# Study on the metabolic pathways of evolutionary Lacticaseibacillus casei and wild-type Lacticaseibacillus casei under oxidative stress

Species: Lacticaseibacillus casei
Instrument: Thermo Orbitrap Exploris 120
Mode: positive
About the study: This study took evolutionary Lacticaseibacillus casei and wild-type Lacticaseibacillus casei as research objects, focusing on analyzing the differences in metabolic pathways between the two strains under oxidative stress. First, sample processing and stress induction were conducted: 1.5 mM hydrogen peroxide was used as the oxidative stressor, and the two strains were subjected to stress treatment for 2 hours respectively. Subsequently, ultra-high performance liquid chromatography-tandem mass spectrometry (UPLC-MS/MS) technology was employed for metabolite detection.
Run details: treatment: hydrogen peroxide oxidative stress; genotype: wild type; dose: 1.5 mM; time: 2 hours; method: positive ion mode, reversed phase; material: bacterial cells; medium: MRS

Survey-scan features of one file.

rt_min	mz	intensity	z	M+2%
3.92	487.809	2.1e6	-	-
3.92	873.004	2.0e6	2	-
3.92	789.984	1.4e7	2	-
3.92	601.038	1.2e7	3	-
3.92	772.456	1.1e7	2	-
3.92	892.540	9.2e6	2	-
3.92	589.687	8.6e6	3	-
3.92	889.482	8.2e6	1	-
3.92	780.969	7.3e6	2	-
3.92	664.412	6.9e6	2	-
3.92	647.385	6.9e6	2	-
3.92	599.381	5.0e6	2	-
3.92	506.306	4.6e6	3	-
3.92	875.514	4.1e6	2	-
3.92	83.060	4.0e6	-	-
3.92	496.322	3.2e6	2	-
3.92	769.947	2.9e6	2	-
3.92	488.307	2.9e6	-	-
3.92	656.399	2.8e6	-	-
3.92	792.462	2.6e6	-	-
3.92	897.527	2.6e6	2	-
3.92	582.354	2.5e6	2	-
3.92	465.285	2.3e6	-	-
3.92	906.546	2.3e6	2	-
3.92	479.296	2.1e6	-	-
3.93	515.306	1.1e7	3	-
3.93	598.687	1.0e7	3	-
3.93	610.038	3.8e6	3	-
3.93	526.658	3.1e6	3	-
3.93	617.365	2.9e6	3	-
3.93	615.713	7.3e6	3	-
3.93	604.363	6.8e6	3	-
3.93	794.469	6.4e6	2	-
3.93	520.982	3.4e6	3	-
3.93	517.657	3.3e6	3	-
3.94	529.982	1.0e7	3	-
3.94	613.360	5.6e6	3	-
3.94	669.398	5.5e6	2	-
3.94	914.553	4.8e6	2	-
3.94	677.908	4.5e6	2	-
3.94	621.393	3.5e6	2	-
3.94	624.713	3.0e6	3	-
3.94	791.961	3.0e6	-	-
3.94	619.038	2.8e6	-	-
3.94	936.566	2.8e6	2	-
3.94	218.211	2.8e6	-	-
3.94	518.334	2.2e6	-	-
3.94	90.055	2.1e6	-	-
3.94	612.882	2.1e6	-	-
3.94	541.667	2.0e6	3	-
3.94	825.959	1.9e6	-	-
3.94	811.495	1.2e7	2	-
3.94	686.426	6.9e6	2	-
3.94	630.390	5.9e6	3	-
3.94	532.333	5.8e6	3	-
3.94	645.065	4.9e6	3	-
3.94	628.038	4.9e6	1	-
3.94	802.982	4.2e6	2	-
3.94	550.333	2.7e6	3	-
3.94	915.557	2.3e6	-	-
3.94	441.223	2.3e6	-	-
3.94	790.988	2.0e6	-	-
3.95	544.657	6.9e6	3	-
3.95	547.008	6.6e6	3	-
3.95	816.483	4.0e6	2	-
3.95	535.657	3.5e6	3	-
3.95	699.916	3.3e6	2	-
3.95	824.996	2.9e6	2	-
3.95	643.408	2.5e6	2	-
3.95	633.714	2.3e6	3	-
3.95	813.974	2.1e6	2	-
3.95	833.509	8.1e6	2	-
3.95	708.439	8.0e6	2	-
3.95	561.684	7.2e6	3	-
3.95	691.412	5.6e6	2	-
3.95	694.924	4.2e6	2	-
3.95	565.008	2.9e6	3	-
3.95	650.898	2.9e6	-	-
3.95	81.521	2.7e6	-	-
3.95	648.389	2.7e6	-	-
3.95	541.333	2.6e6	-	-
3.95	642.713	2.5e6	3	-
3.95	560.001	2.4e6	-	-
3.95	628.707	2.3e6	3	-
3.95	556.009	2.2e6	3	-
3.95	687.431	2.0e6	-	-
3.95	671.414	9.1e6	-	-
3.95	672.411	8.0e6	1	27
3.95	730.452	7.7e6	2	-
3.95	576.359	5.7e6	3	-
3.95	855.522	5.5e6	2	-
3.95	336.210	5.1e6	2	-
3.95	559.667	4.9e6	-	-
3.95	713.425	3.7e6	2	-
3.95	659.740	2.7e6	3	-
3.95	665.418	2.5e6	-	-
3.95	356.218	2.5e6	-	-
3.95	838.496	2.1e6	2	-
3.95	570.683	2.1e6	3	-
3.95	717.439	1.9e6	-	-
3.96	574.008	4.8e6	3	-
3.96	735.438	2.8e6	2	-
3.96	877.536	2.6e6	2	-
3.96	612.356	2.4e6	2	-
3.96	657.723	2.0e6	3	-
3.96	752.465	5.5e6	2	-
3.96	591.035	3.9e6	3	-
3.96	739.453	1.9e6	-	-
3.97	588.684	2.7e6	3	-
3.97	605.710	2.8e6	3	-
3.97	620.721	2.0e6	3	-
3.98	774.478	3.9e6	2	-
3.98	243.088	2.2e6	-	-
3.98	796.993	2.1e6	2	-
3.99	501.787	2.4e6	2	-
4.01	526.271	2.3e6	2	-
4.04	88.076	4.8e6	-	-
4.05	399.700	2.1e6	2	-
4.05	798.393	2.7e6	1	12
4.05	89.060	2.0e6	-	-
4.06	163.133	1.3e7	1	-
4.06	185.115	3.6e6	1	-
4.06	107.070	3.1e6	-	-
4.08	146.060	2.6e6	1	-
4.09	300.145	2.1e6	1	-
4.10	177.055	2.0e6	1	-
4.11	643.848	3.8e6	2	-
4.12	747.372	2.0e6	1	14
4.13	90.507	4.7e6	-	-
4.15	224.128	3.5e6	-	-
4.17	91.505	2.2e6	-	-
4.17	183.078	3.1e6	1	-
4.18	81.521	2.7e6	-	-
4.20	110.020	2.8e6	1	-
4.20	102.034	2.3e6	-	-
4.20	91.505	2.3e6	-	-
4.20	90.507	5.7e6	-	-
4.20	227.175	2.4e6	-	-
4.23	329.255	2.9e6	1	-
4.23	171.149	2.0e6	1	-
4.24	219.174	2.0e6	1	-
4.25	90.507	5.8e6	-	-
4.27	102.034	2.3e6	-	-
4.28	90.507	6.4e6	-	-
4.32	136.076	3.3e6	1	-
4.32	83.060	2.7e6	-	-
4.32	309.087	3.6e6	1	-
4.32	102.034	2.3e6	-	-
4.32	202.217	2.0e6	1	-
4.33	81.521	2.6e6	-	-
4.33	90.507	7.2e6	-	-
4.34	262.238	4.5e6	1	-
4.35	91.505	3.0e6	-	-
4.36	83.060	2.8e6	-	-
4.36	102.034	2.5e6	-	-
4.37	90.507	7.8e6	-	-
4.37	306.243	2.0e6	1	4
4.38	91.505	3.1e6	-	-
4.38	269.136	3.7e6	1	-
4.38	245.081	2.4e6	1	-
4.38	247.154	2.0e6	1	-
4.40	136.076	6.4e6	1	-
4.41	91.505	3.3e6	-	-
4.45	83.060	2.9e6	-	-
4.46	226.180	6.4e6	1	-
4.46	244.191	6.2e6	1	-
4.48	173.165	2.9e6	1	-
4.49	295.227	2.6e6	1	-
4.50	90.507	9.7e6	-	-
4.50	99.512	4.1e6	-	-
4.50	102.034	2.6e6	-	-
4.51	118.086	8.2e6	-	-
4.53	90.507	1.0e7	-	-
4.54	357.286	4.7e6	1	3
4.55	83.060	2.8e6	-	-
4.55	90.507	1.1e7	-	-
4.55	91.505	4.1e6	-	-
4.56	110.020	2.6e6	-	-
4.56	102.034	2.4e6	-	-
4.56	118.086	7.7e6	-	-
4.58	318.300	3.0e6	1	-
4.59	91.505	4.2e6	-	-
4.60	83.060	2.7e6	-	-
4.60	943.527	7.1e6	1	17
4.61	91.505	4.7e6	-	-
4.63	90.507	1.2e7	-	-
4.63	110.020	2.7e6	-	-
4.63	163.039	8.3e6	1	-
4.63	195.065	2.9e6	1	-
4.64	255.076	3.4e6	1	-
4.64	378.321	1.1e7	-	-
4.64	101.071	2.1e6	-	-
4.65	99.512	5.0e6	-	-
4.65	83.060	3.7e6	-	-
4.65	100.510	2.1e6	-	-
4.65	90.507	1.3e7	-	-
4.65	422.348	5.6e6	1	3
4.66	102.034	2.6e6	-	-
4.66	81.521	2.3e6	-	-
4.66	112.520	2.0e6	-	-
4.66	113.017	3.4e6	-	-
4.66	132.531	2.6e6	-	-
4.66	101.071	2.2e6	-	-
4.67	379.325	2.3e6	-	-
4.67	406.353	4.2e6	1	-
4.67	100.510	2.2e6	-	-
4.68	362.327	1.3e7	1	3
4.69	913.516	2.6e6	1	17
4.69	232.133	7.7e6	1	-
4.70	288.255	5.8e6	1	-
4.71	90.507	1.3e7	-	-
4.71	110.020	3.0e6	-	-
4.71	112.520	2.2e6	-	-
4.71	91.505	5.5e6	-	-
4.71	89.507	2.6e6	-	-
4.72	190.123	1.0e7	1	-
4.72	272.258	3.2e6	1	-
4.73	90.507	1.3e7	-	-
4.74	88.076	4.2e6	-	-
4.75	113.017	4.4e6	-	-
4.75	187.126	2.0e6	1	-
4.75	81.521	2.3e6	-	-
4.75	100.510	2.3e6	-	-
4.75	245.222	1.9e6	1	-
4.75	99.512	5.5e6	-	-
4.75	332.316	3.7e6	1	-
4.75	83.060	3.5e6	-	-
4.76	199.180	2.4e6	1	-
4.76	373.274	2.1e6	1	-
4.77	149.023	3.4e6	1	-
4.77	88.076	4.4e6	-	-
4.77	102.034	2.2e6	-	-
4.78	223.096	5.4e6	1	-
4.78	149.023	4.7e6	1	-
4.79	112.520	2.2e6	-	-
4.80	238.126	2.5e6	1	-
4.80	100.510	2.0e6	-	-
4.80	288.268	4.4e6	1	-
4.80	83.060	3.8e6	-	-
4.80	132.102	3.8e6	-	-
4.80	132.531	2.8e6	-	-
4.81	288.306	4.8e6	-	-
4.81	184.986	6.4e6	-	-
4.81	91.505	5.8e6	-	-
4.81	228.196	5.0e6	1	-
4.81	186.981	2.8e6	-	-
4.82	286.274	3.5e6	1	-
4.82	332.316	1.1e7	1	-
4.82	88.076	4.5e6	1	-
4.82	245.222	1.9e6	1	-
4.83	83.060	3.2e6	-	-
4.84	110.020	3.0e6	-	-
4.84	90.507	1.5e7	-	-
4.84	385.317	4.5e6	1	4
4.84	279.093	2.8e6	1	-
4.86	91.505	5.8e6	-	-
4.86	302.269	2.9e6	1	-
4.87	89.507	2.5e6	-	-
4.88	90.507	1.4e7	-	-
4.88	198.185	8.0e6	1	-
4.88	100.510	2.3e6	-	-
4.88	286.274	1.2e7	1	-
4.89	258.279	2.1e6	1	-
4.92	302.269	3.0e6	1	-
4.93	214.090	1.0e7	1	4
4.93	100.510	1.9e6	-	-
4.94	110.020	2.8e6	-	-
4.94	112.520	2.1e6	-	-
4.94	158.154	7.0e6	1	-
4.94	91.505	5.9e6	-	-
4.94	411.333	1.9e6	1	-
4.95	90.507	1.5e7	-	-
4.95	225.196	2.4e6	1	-
4.96	279.232	1.4e7	1	2
4.96	100.510	2.0e6	-	-
4.97	362.327	4.3e6	1	-
4.97	357.279	2.5e6	1	-
4.97	211.087	6.2e6	1	-
4.97	346.332	3.9e6	1	-
4.98	318.300	1.3e7	1	2
4.98	258.279	3.0e6	1	-
4.98	297.242	1.2e7	1	2
5.00	91.505	6.2e6	-	-
5.01	112.520	2.3e6	-	-
5.02	110.020	3.4e6	-	-
5.02	124.087	2.2e6	-	-
5.02	90.507	1.5e7	-	-
5.03	112.520	2.2e6	-	-
5.05	83.060	2.9e6	-	-
5.06	360.347	2.0e6	1	-
5.06	172.170	5.3e6	1	-
5.07	110.020	3.2e6	-	-
5.07	89.507	2.8e6	-	-
5.07	284.911	2.8e6	1	-
5.07	277.216	2.7e6	1	-
5.07	295.227	2.5e6	1	-
5.07	100.510	2.1e6	-	-
5.08	313.237	2.7e6	1	-
5.08	415.212	2.6e6	1	-
5.11	111.522	7.5e6	-	-
5.11	91.505	6.0e6	-	-
5.11	113.017	4.7e6	-	-
5.11	124.087	2.2e6	-	-
5.11	100.510	2.4e6	-	-
5.12	112.520	2.2e6	-	-
5.12	99.512	5.8e6	-	-
5.12	360.347	4.1e6	1	-
5.13	332.316	9.0e6	1	3
5.13	83.060	2.9e6	-	-
5.14	91.505	5.9e6	-	-
5.15	304.300	8.8e6	1	3
5.17	312.253	3.0e6	1	-
5.18	314.305	4.1e6	1	-
5.18	89.507	2.2e6	-	-
5.19	90.507	1.4e7	-	-
5.19	421.317	1.0e7	1	3
5.19	91.505	5.9e6	-	-
5.19	387.193	4.6e6	1	-
5.19	376.260	1.4e7	1	2
5.19	398.242	5.7e6	1	2
5.19	112.520	2.1e6	-	-
5.21	89.507	2.4e6	-	-
5.23	90.507	1.4e7	-	-
5.24	215.158	2.8e6	-	-
5.24	437.193	1.0e7	1	4
5.24	846.443	4.8e6	1	19
5.24	83.060	2.9e6	-	-
5.25	112.520	2.4e6	-	-
5.25	256.582	2.1e6	2	-
5.26	279.232	1.4e7	1	2
5.26	297.242	1.0e7	1	2
5.26	315.253	3.1e6	1	-
5.26	330.337	4.3e6	1	-
5.26	337.235	2.5e6	1	-
5.27	91.505	6.0e6	-	-
5.27	346.332	5.7e6	1	-
5.27	110.020	3.6e6	-	-
5.34	90.507	1.4e7	-	-
5.35	437.194	8.4e6	1	6
5.35	89.507	2.7e6	-	-
5.36	330.300	2.3e6	1	-
5.36	112.520	2.3e6	-	-
5.37	241.173	2.1e6	1	-
5.41	100.076	1.4e7	-	-
5.44	177.127	2.4e6	1	-
5.45	90.507	1.3e7	-	-
5.45	357.279	4.9e6	1	3
5.45	112.520	2.2e6	-	-
5.45	170.097	5.3e6	1	-
5.45	89.507	2.7e6	-	-
5.45	553.383	2.3e6	2	-
5.49	447.384	4.3e6	-	-
5.50	299.258	1.1e7	1	2
5.50	281.248	6.5e6	1	-
5.50	228.124	2.9e6	2	-
5.52	440.410	1.2e7	1	6
5.57	90.507	1.2e7	-	-
5.57	306.243	5.4e6	1	-
5.57	369.183	2.1e6	1	-
5.59	200.201	1.0e7	1	-
5.59	384.348	2.1e6	-	-
5.59	90.507	1.1e7	-	-
5.60	253.180	9.7e6	1	-
5.69	555.398	2.0e6	2	-
5.69	912.626	2.3e6	1	18
5.72	310.238	1.9e6	-	-
5.73	267.172	2.7e6	1	-
5.73	533.385	2.6e6	2	-
5.73	868.600	2.6e6	1	-
5.75	430.379	1.1e7	-	-
5.77	431.383	2.9e6	-	-
5.78	446.348	1.1e7	1	4
5.78	402.322	6.0e6	1	-
5.78	474.380	5.5e6	1	-
5.78	430.353	4.7e6	-	-
5.78	534.402	4.1e6	1	-
5.78	539.356	3.1e6	1	-
5.78	451.303	9.9e6	1	4
5.78	407.277	9.9e6	1	3
5.78	490.374	8.6e6	1	6
5.78	495.330	5.2e6	1	-
5.78	518.406	3.4e6	1	-
5.79	824.574	2.7e6	1	17
5.79	517.314	2.2e6	1	-
5.79	277.216	2.0e6	1	-
5.79	511.372	2.4e6	2	-
5.80	235.169	7.6e6	1	-
5.81	538.520	5.0e6	1	-
5.81	249.185	3.6e6	1	-
5.82	295.227	2.8e6	1	-
5.83	780.547	1.9e6	1	16
5.84	312.253	2.6e6	1	-
5.86	572.437	2.1e6	1	-
5.87	568.458	4.8e6	1	10
5.88	528.411	3.4e6	1	-
5.89	484.385	4.4e6	1	-
5.90	110.020	4.8e6	1	-
5.90	440.358	3.7e6	1	-
5.90	916.657	3.3e6	1	16
5.90	445.314	2.0e6	1	-
